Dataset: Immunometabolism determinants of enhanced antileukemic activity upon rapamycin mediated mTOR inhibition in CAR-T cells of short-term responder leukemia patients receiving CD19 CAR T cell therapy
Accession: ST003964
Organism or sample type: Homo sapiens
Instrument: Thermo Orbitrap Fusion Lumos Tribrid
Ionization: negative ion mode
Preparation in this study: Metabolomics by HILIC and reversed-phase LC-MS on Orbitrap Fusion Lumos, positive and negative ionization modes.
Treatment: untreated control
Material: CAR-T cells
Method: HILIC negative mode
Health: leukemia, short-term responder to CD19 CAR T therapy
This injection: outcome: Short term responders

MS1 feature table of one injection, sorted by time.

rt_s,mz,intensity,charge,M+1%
217,158.9313,6.0e4,-,-
218,99.0452,1.8e5,-,-
218,228.0281,1.5e5,-,-
218,114.9202,5.7e4,-,-
219,137.0276,4.9e4,-,-
220,278.1847,4.1e4,-,-
220,127.8973,7.1e4,-,-
220,307.1036,4.2e4,-,-
221,288.0296,4.8e4,-,-
221,132.8678,4.1e5,-,-
221,134.8653,2.9e5,-,-
222,122.0329,3.6e5,-,-
222,140.0102,2.7e5,-,-
222,230.0251,5.5e4,-,-
222,143.0351,5.3e4,-,-
223,118.9269,2.9e5,-,-
223,158.9455,8.0e4,-,-
223,247.8429,5.8e4,-,-
223,329.1525,5.8e4,-,-
223,183.0159,5.7e4,-,-
223,172.0364,5.2e4,-,-
223,202.9576,5.1e4,-,-
224,116.9336,2.1e5,-,-
224,246.9842,4.4e4,-,-
224,125.8999,2.2e5,-,-
224,112.0153,1.3e5,-,-
224,136.8629,1.2e5,-,-
224,97.0044,9.6e4,-,-
224,158.9467,8.0e4,-,-
224,199.1704,4.5e4,-,-
225,74.9908,4.9e4,-,-
225,114.9205,4.8e4,-,-
225,124.1218,4.3e4,-,-
226,287.9698,5.7e4,-,-
226,213.1860,4.1e4,-,-
229,123.9020,4.5e5,-,-
229,303.9613,4.9e4,-,-
229,288.0293,4.6e4,-,-
229,182.9965,4.5e4,-,-
229,96.9601,4.3e4,-,-
230,288.0095,1.1e5,-,-
230,744.5285,6.6e4,-,-
230,263.9685,5.1e4,-,-
231,333.0029,5.6e5,1,20
231,447.1347,5.0e5,1,21
231,130.9312,2.5e5,-,-
231,132.9294,1.1e5,-,-
231,225.7959,8.9e4,-,-
231,255.0471,8.8e4,-,-
231,122.9706,7.7e4,-,-
231,164.0353,7.6e4,-,-
231,164.0368,7.5e4,-,-
231,116.9238,7.1e4,-,-
232,300.1318,5.7e4,-,-
232,223.9991,5.0e4,-,-
233,351.0763,1.6e5,1,19
233,357.1023,9.0e4,-,-
233,91.0553,6.5e4,-,-
233,287.9698,6.3e4,-,-
233,98.9491,5.9e4,-,-
233,247.0498,5.1e4,-,-
233,298.0471,4.2e4,-,-
234,163.0401,3.2e5,-,-
234,137.0949,3.1e5,-,-
234,150.0278,7.4e4,-,-
235,246.0465,4.5e5,-,-
235,223.7983,1.8e5,-,-
235,116.9336,1.6e5,-,-
235,221.8005,1.2e5,-,-
235,245.8450,5.0e4,-,-
235,315.1445,4.4e4,-,-
235,222.0021,1.5e5,-,-
235,97.0408,6.5e4,-,-
236,93.0620,1.1e5,-,-
236,249.0630,1.7e5,-,-
237,249.0210,1.8e5,-,-
237,114.9206,5.4e4,-,-
239,163.0595,9.9e4,-,-
239,325.1664,4.2e4,-,-
239,166.0475,6.2e4,-,-
239,309.1170,6.1e4,-,-
240,302.0783,4.5e4,-,-
240,225.1497,4.1e4,-,-
240,158.9465,8.1e4,-,-
240,201.9060,5.7e4,-,-
240,152.0023,4.7e4,-,-
241,134.9870,7.5e4,-,-
241,88.0150,5.7e4,-,-
241,295.0854,4.5e4,-,-
243,114.9206,5.5e4,-,-
243,248.5818,4.1e4,-,-
243,328.1682,4.2e4,-,-
245,288.0096,7.1e4,-,-
246,114.9205,5.4e4,-,-
246,122.0890,4.3e4,-,-
247,226.1085,5.4e4,-,-
249,112.0405,4.9e4,-,-
250,215.1288,1.1e5,-,-
250,328.1682,4.6e4,-,-
251,116.9336,1.5e5,-,-
